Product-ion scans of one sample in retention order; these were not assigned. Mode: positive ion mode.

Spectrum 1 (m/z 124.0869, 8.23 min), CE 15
ProductMz	int
124.089	100
117.047	53
116.005	50
118.906	50

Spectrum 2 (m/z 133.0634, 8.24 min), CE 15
ProductMz	int
117.960	100
133.065	79
120.080	68

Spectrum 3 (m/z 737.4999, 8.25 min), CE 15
ProductMz	int
737.496	100
678.585	6
328.852	4
691.041	4
453.658	4
461.912	3
522.661	3
238.892	3
281.902	3
207.137	3
660.189	3
721.451	3
720.853	3
338.774	3
595.747	3
604.429	3
543.811	3
216.869	2

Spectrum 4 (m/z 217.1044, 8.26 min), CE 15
ProductMz	int
157.075	100
188.114	89
122.073	86
135.930	43

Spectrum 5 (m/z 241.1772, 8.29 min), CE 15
ProductMz	int
226.948	100
221.919	92
192.229	90
150.107	79
102.893	71
100.941	69
162.164	69
168.091	69
199.085	67
132.874	60
241.180	60
232.798	54
196.037	54
120.053	52
103.907	48
186.182	48
179.084	46
215.808	46

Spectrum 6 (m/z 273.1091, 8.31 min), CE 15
ProductMz	int
215.037	100
160.110	14
131.062	8
130.874	8
209.948	8
239.751	8
137.106	8
187.781	8
255.213	7
181.086	6
180.082	6
178.991	5
105.071	5
240.092	5
144.104	5
204.134	4

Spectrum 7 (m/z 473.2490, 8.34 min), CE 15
ProductMz	int
263.031	100
434.185	94
454.376	81
318.129	78
297.238	72
401.865	69
299.084	59
311.201	59
397.030	56
430.120	53
162.968	50
185.888	50

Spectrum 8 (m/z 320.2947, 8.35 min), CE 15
ProductMz	int
207.104	100
230.865	50
186.908	40
184.887	35
239.110	33

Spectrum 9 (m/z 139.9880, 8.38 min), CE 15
ProductMz	int
109.943	100
113.523	63
100.957	44

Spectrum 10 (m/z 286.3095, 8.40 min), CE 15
ProductMz	int
226.133	100
107.988	97
174.858	97
155.856	93
269.160	90
144.837	79
130.070	76
143.084	76
105.067	69
132.076	69
160.034	69
131.090	62
117.959	52
186.130	52
190.985	52
251.039	52
268.296	52

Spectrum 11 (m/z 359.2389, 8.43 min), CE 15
ProductMz	int
359.235	100
359.243	77
326.716	28
335.273	25
132.074	21
139.835	19
107.962	18
193.982	16
335.826	16
190.952	15
204.159	14
103.878	13
297.367	13
224.064	13
269.722	13
340.774	13
350.881	13
355.191	13

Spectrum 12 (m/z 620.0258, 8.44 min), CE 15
ProductMz	int
110.847	100
620.019	29
282.831	5
444.043	5
544.384	5
584.078	5
227.196	5
295.089	5
113.111	5
402.207	4
587.684	4
604.204	4
358.930	4
403.491	4
601.964	4

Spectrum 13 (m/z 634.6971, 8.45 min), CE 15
ProductMz	int
467.271	100
634.700	77
458.066	51
529.580	50
237.898	46
556.765	46
261.133	43
591.349	43
522.743	41
479.213	39
150.013	36
359.265	36
364.850	36
113.876	35
547.242	35
626.474	35
557.260	32
244.849	31

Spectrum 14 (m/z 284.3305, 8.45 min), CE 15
ProductMz	int
284.329	100
150.096	27
111.075	21
156.042	20
227.124	19
155.082	18
225.079	15
202.854	11
195.980	11

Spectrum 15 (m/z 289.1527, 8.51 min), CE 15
ProductMz	int
186.925	100
160.136	62
249.937	59
235.171	58
195.057	55
208.942	49
126.005	46
236.030	46
260.867	46
133.896	45
233.783	42
144.186	41
152.065	41
178.977	41
132.982	39
215.240	39
247.071	39
263.867	38

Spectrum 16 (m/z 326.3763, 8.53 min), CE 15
ProductMz	int
326.374	100
256.112	53
186.219	42
154.074	36
215.024	35
154.966	26
289.752	24
308.058	22
210.867	21
283.265	21
207.104	20
176.858	19
201.110	19
219.115	19
167.829	18
126.985	18

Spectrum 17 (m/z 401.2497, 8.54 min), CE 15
ProductMz	int
297.297	100
122.063	89
162.094	84
356.873	66
188.065	64
283.261	57
109.026	52
291.091	52
297.287	52
327.318	52
236.063	45
137.035	45
285.265	39
284.268	36
384.844	36
105.002	34
191.052	34
343.205	34

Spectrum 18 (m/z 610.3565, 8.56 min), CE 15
ProductMz	int
203.205	100
610.349	42
610.363	40
482.098	25
539.075	21
382.162	17
466.427	16
423.713	16
444.846	16
510.964	15
299.257	15
474.828	15
584.366	15
159.958	14
325.055	14
529.240	14
511.771	14
521.819	14

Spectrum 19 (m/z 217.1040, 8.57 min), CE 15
ProductMz	int
217.105	100
115.055	91
204.080	49
175.046	48
195.093	37
149.134	32
185.089	31
197.777	31
133.033	29
140.959	29
118.941	28
133.956	26
200.118	26
163.033	25
131.087	23

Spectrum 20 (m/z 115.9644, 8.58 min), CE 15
ProductMz	int
105.668	100

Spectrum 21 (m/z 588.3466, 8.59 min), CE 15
ProductMz	int
354.809	100
553.601	95
105.070	84
558.256	81
568.289	68
588.348	68
142.941	60
386.861	60
386.835	56
189.011	54
247.109	51
346.773	49
213.088	46
450.503	44
164.923	40
300.821	39
258.956	37
260.865	37

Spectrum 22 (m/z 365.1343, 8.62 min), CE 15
ProductMz	int
365.134	100
290.178	10
182.171	6
151.032	6
352.059	5
173.059	4
230.865	4
125.986	3
313.313	3
108.018	3
220.237	3
311.287	3
107.072	3
163.048	3
225.085	3
301.767	3
335.407	3
299.703	3

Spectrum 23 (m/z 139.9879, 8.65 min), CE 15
ProductMz	int
106.906	100

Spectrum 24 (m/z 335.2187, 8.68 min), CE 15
ProductMz	int
335.215	100
254.863	27
120.989	24
173.068	24
124.051	19
160.111	19
132.971	14
121.025	13
277.179	11
305.127	11
143.175	11
202.838	11
224.045	10

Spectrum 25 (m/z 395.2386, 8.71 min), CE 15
ProductMz	int
216.971	100
341.887	5
349.232	4

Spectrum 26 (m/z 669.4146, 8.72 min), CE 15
ProductMz	int
248.825	100
669.416	68
210.112	23
352.836	17
421.244	14
329.060	11
612.226	10
162.992	10
230.873	10
422.234	9
389.233	9
400.792	9
448.837	9
667.799	9
488.710	9
372.914	8
280.941	8
200.174	8

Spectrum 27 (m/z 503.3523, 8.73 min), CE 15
ProductMz	int
503.353	100
266.872	22
130.963	11
182.893	8
111.985	8
338.831	7
402.784	7
141.871	7
391.150	7
283.817	6
152.910	6
335.127	6
203.023	5
363.927	5
486.390	5
242.937	5
369.264	5
387.146	5

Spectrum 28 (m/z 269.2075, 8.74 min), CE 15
ProductMz	int
210.085	100
201.112	78
143.059	60
228.085	55
145.064	36
158.097	35
200.155	31
210.066	31
216.084	29
196.115	25

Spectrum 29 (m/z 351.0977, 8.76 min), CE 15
ProductMz	int
231.152	100
274.325	67
151.919	65
143.149	60
132.990	56
140.959	54
348.281	49
309.337	48
309.164	46
294.851	45
246.240	44
106.886	41
246.126	40
288.980	40
137.147	40
142.832	39
173.796	39
270.296	39

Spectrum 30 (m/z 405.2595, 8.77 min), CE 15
ProductMz	int
405.259	100
383.774	44
293.137	5
378.363	3
258.246	3
323.186	2
155.088	2
236.083	2

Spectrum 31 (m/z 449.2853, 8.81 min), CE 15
ProductMz	int
180.990	100
229.143	84
160.928	82
286.834	73
343.130	67
269.948	62
203.144	56
315.264	47
391.242	44
312.856	42
409.096	40
310.075	38
150.059	36
311.125	36
385.208	36
243.102	33

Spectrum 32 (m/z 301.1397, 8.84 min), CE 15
ProductMz	int
142.840	100
301.140	97
238.205	94
271.179	80
210.791	77
135.059	71
121.873	67
296.203	64
183.174	59
206.773	56
211.804	51
184.196	50
232.051	49
178.154	47
162.142	46
229.163	46
125.833	44
134.165	44

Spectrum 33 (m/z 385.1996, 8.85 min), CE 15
ProductMz	int
313.177	100
214.940	51
319.977	43
184.886	42
213.896	39
130.867	38
188.199	32
231.844	31
184.893	30
228.100	28
257.024	26
371.723	26
376.144	26
150.968	24
204.058	23
301.916	23
312.295	23
333.971	22

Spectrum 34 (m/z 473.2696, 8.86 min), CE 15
ProductMz	int
129.888	100
456.421	59
104.129	46
134.993	46
473.275	41
121.102	38
221.078	38
406.157	36
294.854	35
414.150	35
364.181	33
418.397	32
363.765	30
423.857	30
332.826	29
217.017	28
273.175	26
306.729	26

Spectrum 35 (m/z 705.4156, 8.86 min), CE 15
ProductMz	int
705.422	100
194.958	31
641.884	26
478.685	19
488.554	19
648.806	19
560.035	17
602.684	17
393.740	16
559.341	16
667.244	16
164.920	15
345.179	14
432.229	14
703.408	14
433.901	13
484.519	13
546.175	12

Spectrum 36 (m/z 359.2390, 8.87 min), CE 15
ProductMz	int
359.239	100
312.226	11
224.026	10
322.218	9
226.827	8
261.113	7
348.170	7
280.103	6
342.278	5
143.932	4
265.143	4
341.006	4
193.045	4
164.920	3
335.330	3

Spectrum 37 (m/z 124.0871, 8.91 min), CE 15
ProductMz	int
124.088	100

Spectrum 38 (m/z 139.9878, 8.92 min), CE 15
ProductMz	int
115.056	100
125.073	56
121.220	52

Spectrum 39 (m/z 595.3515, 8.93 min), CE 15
ProductMz	int
310.278	100
595.352	94
552.957	41
344.818	34
550.275	25
156.949	21
529.323	21
106.952	20
464.740	20
378.733	19
216.830	19
332.762	19
341.210	19
168.104	18
345.180	18
362.993	18
196.956	18
590.911	16

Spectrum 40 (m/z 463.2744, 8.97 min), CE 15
ProductMz	int
463.272	100
307.698	11
222.221	10
255.119	9
331.181	9
415.965	9
366.950	9
137.893	8
322.379	8
345.939	8
434.891	8
100.911	8
328.364	7
383.835	7
247.966	7
454.034	7
360.977	6
393.259	6

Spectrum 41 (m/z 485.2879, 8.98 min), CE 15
ProductMz	int
485.293	100
485.285	67
431.267	16
283.959	16
266.055	16
311.112	14
185.080	13
370.976	13
458.660	12
377.047	12
227.823	11
480.467	11
318.675	10
344.226	10
327.728	10
331.170	10
372.720	10
429.270	10

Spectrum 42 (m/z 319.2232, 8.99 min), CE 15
ProductMz	int
120.082	100
182.893	100
246.025	81
289.103	81
236.263	78
172.987	75
233.224	72
162.880	62
184.890	62
186.846	56
205.094	56
199.100	53
302.246	50
277.216	47

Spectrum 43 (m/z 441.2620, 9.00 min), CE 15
ProductMz	int
207.801	100
441.262	59
329.739	57
398.948	6
129.997	5
322.109	5

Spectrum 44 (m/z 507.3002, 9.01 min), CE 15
ProductMz	int
507.303	100
502.955	38
188.917	35
399.280	34
467.309	32
227.198	30
385.175	29
174.047	28
401.331	28
459.274	26
293.890	22
371.168	22
463.261	22
418.083	21
403.822	20
433.228	19
382.883	18
228.203	17

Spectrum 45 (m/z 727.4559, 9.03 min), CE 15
ProductMz	int
727.456	100
641.355	3
281.997	2
642.348	1
121.027	1
375.199	1
641.338	1
637.382	1
463.257	1
716.489	1
693.636	1
638.910	1
644.367	1
458.085	1
563.400	1
606.315	1
143.130	1
396.838	1

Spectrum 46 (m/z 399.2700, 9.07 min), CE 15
ProductMz	int
204.899	100
242.995	68
246.882	66
355.214	62
358.155	51
191.027	44
357.148	38
283.260	36
300.879	36
150.972	34
399.276	34
120.860	32
123.080	32
293.854	32
201.164	30

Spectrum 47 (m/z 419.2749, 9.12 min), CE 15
ProductMz	int
419.276	100
333.161	3
293.133	3
301.232	1
333.176	1
200.102	1
293.316	1
293.127	1
171.062	1
307.123	1
200.861	1
216.840	1
341.268	1
351.744	1
184.887	1
336.400	1
269.237	1
217.039	1

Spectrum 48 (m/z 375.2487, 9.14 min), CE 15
ProductMz	int
375.249	100
184.887	9
303.160	7
145.975	5
202.864	5
297.238	5
313.197	5
245.220	5
250.111	5
175.054	4
188.986	4
277.180	4
353.778	4
188.884	3
218.159	3
307.814	3

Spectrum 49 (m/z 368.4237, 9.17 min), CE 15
ProductMz	int
368.423	100
329.785	6
327.229	5
151.935	3
331.112	3
272.138	3
366.679	3
233.853	3
287.338	3
232.107	3
309.938	3
134.050	3
286.277	3
128.854	2
274.234	2
316.077	2
353.399	2
190.018	2

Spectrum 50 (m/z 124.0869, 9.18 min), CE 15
ProductMz	int
124.087	100

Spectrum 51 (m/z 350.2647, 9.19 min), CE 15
ProductMz	int
309.202	100
212.199	56
350.270	53
118.972	46
225.164	37
228.902	30
136.090	27
266.190	27
304.802	26
148.087	25
116.999	24
149.072	22
234.038	21
124.120	20
304.265	20
309.195	20
246.991	18
230.137	17

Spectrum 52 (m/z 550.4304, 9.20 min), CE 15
ProductMz	int
153.041	100
550.427	89
498.844	84
521.202	84
383.316	81
104.072	72
438.201	68
184.889	63
108.979	56
124.973	56
171.064	56
418.334	56
382.315	54
118.035	53
145.185	51
374.788	49
400.324	49
430.353	47

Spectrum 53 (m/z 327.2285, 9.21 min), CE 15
ProductMz	int
327.230	100
165.114	25
210.131	17
226.093	17
212.082	14
308.193	12
182.824	12
115.965	11
156.042	11
310.229	10
151.121	9
161.098	9
179.908	9
227.090	9
175.033	9
200.863	8
239.119	8
245.199	7

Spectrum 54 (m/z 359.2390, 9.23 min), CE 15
ProductMz	int
359.240	100
111.942	12
110.082	11
341.065	9
316.163	9
253.073	8
285.794	8
330.035	7
130.149	7
255.874	7
291.991	7
182.096	7
220.944	7
120.149	6
176.989	6
289.815	6
350.874	6
353.262	6

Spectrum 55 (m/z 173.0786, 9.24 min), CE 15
ProductMz	int
144.081	100
173.078	100
132.083	87
159.098	52
160.086	50
104.050	42
112.081	39
119.059	36
157.065	35
132.059	35
160.078	35
123.975	33
117.057	31
130.061	28
140.068	28

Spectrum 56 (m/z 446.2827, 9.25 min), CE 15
ProductMz	int
184.887	100
227.959	89
199.032	86
324.811	71
365.136	69
409.307	69
322.368	66
342.023	66
244.819	63
279.179	63
311.116	60
443.448	57
279.825	54
425.461	54
107.085	53
223.905	51
208.055	51
380.295	49

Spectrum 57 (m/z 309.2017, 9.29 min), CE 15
ProductMz	int
277.098	100
267.162	92
309.203	89
223.073	69
223.125	64
171.091	61
209.074	61
172.123	58
226.132	53
251.092	53
199.135	50
243.936	50
266.087	50
277.132	50
210.913	47
184.112	44
213.021	44
268.998	44

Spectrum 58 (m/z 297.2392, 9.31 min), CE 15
ProductMz	int
120.089	100
212.096	76
228.203	76
258.883	76
173.882	71
242.932	71
217.788	61
131.048	58
185.832	56
240.043	53
279.869	52
288.266	52
220.869	50
144.169	48
201.833	48
253.175	48
290.361	48
147.079	47

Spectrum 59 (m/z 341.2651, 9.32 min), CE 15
ProductMz	int
341.266	100
209.137	12
173.879	11
282.211	10
298.172	10
301.069	8
203.918	8
248.924	7
218.065	7
287.067	7
299.275	7
171.079	6
230.140	6
240.113	6
295.226	6
161.097	6
152.898	6
259.961	6

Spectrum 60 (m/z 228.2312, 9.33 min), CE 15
ProductMz	int
158.097	100
172.088	74
154.061	71
184.094	71
228.233	67
122.157	55
162.096	48
100.960	45

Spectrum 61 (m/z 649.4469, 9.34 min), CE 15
ProductMz	int
649.448	100
274.149	24
494.876	22
270.934	22
311.126	21
377.895	17
621.151	17
270.246	14
341.753	14
477.884	12
611.401	12
527.116	11
164.923	10
357.180	10
510.367	10
291.912	10
293.134	10
174.942	9

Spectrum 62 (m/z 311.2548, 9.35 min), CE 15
ProductMz	int
162.070	100
169.088	96
226.119	88
238.141	75
240.150	53
241.184	49
287.253	47
200.004	45
247.083	43
186.080	41
222.871	39
197.071	37
296.069	37
226.149	36
186.107	35
149.024	34
222.972	33
282.174	33

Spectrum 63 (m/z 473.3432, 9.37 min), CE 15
ProductMz	int
473.343	100
431.703	1
191.038	1
355.741	1
216.831	1
284.181	1

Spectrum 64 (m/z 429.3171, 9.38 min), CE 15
ProductMz	int
429.317	100

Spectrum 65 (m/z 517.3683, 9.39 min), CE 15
ProductMz	int
517.369	100
123.119	8
507.834	7
328.152	6
375.817	6
372.313	6
334.863	5
214.875	5
249.150	5
438.828	5
253.304	4
433.292	4
203.933	4
126.977	4
425.412	4
219.112	4
233.107	4
369.964	4

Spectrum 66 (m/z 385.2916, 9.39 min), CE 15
ProductMz	int
385.291	100
345.131	1
247.003	1
184.885	1
344.137	1
346.200	1
367.795	1
201.850	1

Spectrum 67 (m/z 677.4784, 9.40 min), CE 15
ProductMz	int
677.477	100
496.297	17
378.729	14
634.387	11
184.889	10
653.380	10
112.897	9
347.157	9
429.357	9
522.037	9
307.817	9
556.665	9
565.446	9
427.430	8
391.130	8
590.407	7
605.346	7
353.410	7

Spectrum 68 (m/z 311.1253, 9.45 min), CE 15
ProductMz	int
303.359	100
154.987	94
172.085	88
134.877	84
105.137	79
125.073	76
151.132	76
284.971	76
295.891	75
176.838	64
125.083	57
132.059	55
228.118	55
246.762	55
268.264	54
307.808	52
277.090	51
207.051	49

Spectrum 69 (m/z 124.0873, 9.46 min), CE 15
ProductMz	int
124.087	100

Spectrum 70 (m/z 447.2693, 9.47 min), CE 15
ProductMz	int
311.132	100
311.119	95
142.941	71
140.108	59
447.269	54
299.202	53
438.232	52
180.985	48
150.104	42
338.016	35
135.005	25
413.142	25
137.061	23
144.932	22
149.024	22
236.100	22
307.104	22
312.130	22

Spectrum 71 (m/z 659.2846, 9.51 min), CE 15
ProductMz	int
659.278	100
659.292	35
187.131	23
298.838	20
469.219	19
229.124	18
118.957	18
290.291	18
304.818	18
491.326	18
389.325	17
287.975	17
105.101	16
167.790	16
517.605	16
184.890	16
184.979	16
438.343	16

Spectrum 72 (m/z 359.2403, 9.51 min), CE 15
ProductMz	int
359.238	100
329.333	8
203.073	6
222.900	6
200.162	5
272.085	4
161.103	4
313.104	4
192.128	4
251.235	4
255.926	3
318.994	3
303.103	3
317.143	3
163.084	3
179.050	3
338.979	3
107.085	3

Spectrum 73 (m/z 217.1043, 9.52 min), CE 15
ProductMz	int
128.062	100
136.017	46
202.155	46
122.085	43
177.041	43
146.080	35
174.067	30
133.067	29
170.080	29
135.092	29
202.099	26
100.959	22
156.895	22
134.058	20
147.076	20
173.105	20

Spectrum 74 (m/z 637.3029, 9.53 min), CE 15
ProductMz	int
637.311	100
273.182	90
337.019	90
581.238	67
184.890	59
255.234	56
491.347	54
501.073	46
290.763	44
460.731	43
441.175	41
512.172	38
366.949	37
533.074	37
311.292	35
372.887	34
323.177	32
449.231	32

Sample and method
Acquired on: Waters SYNAPT G2-S
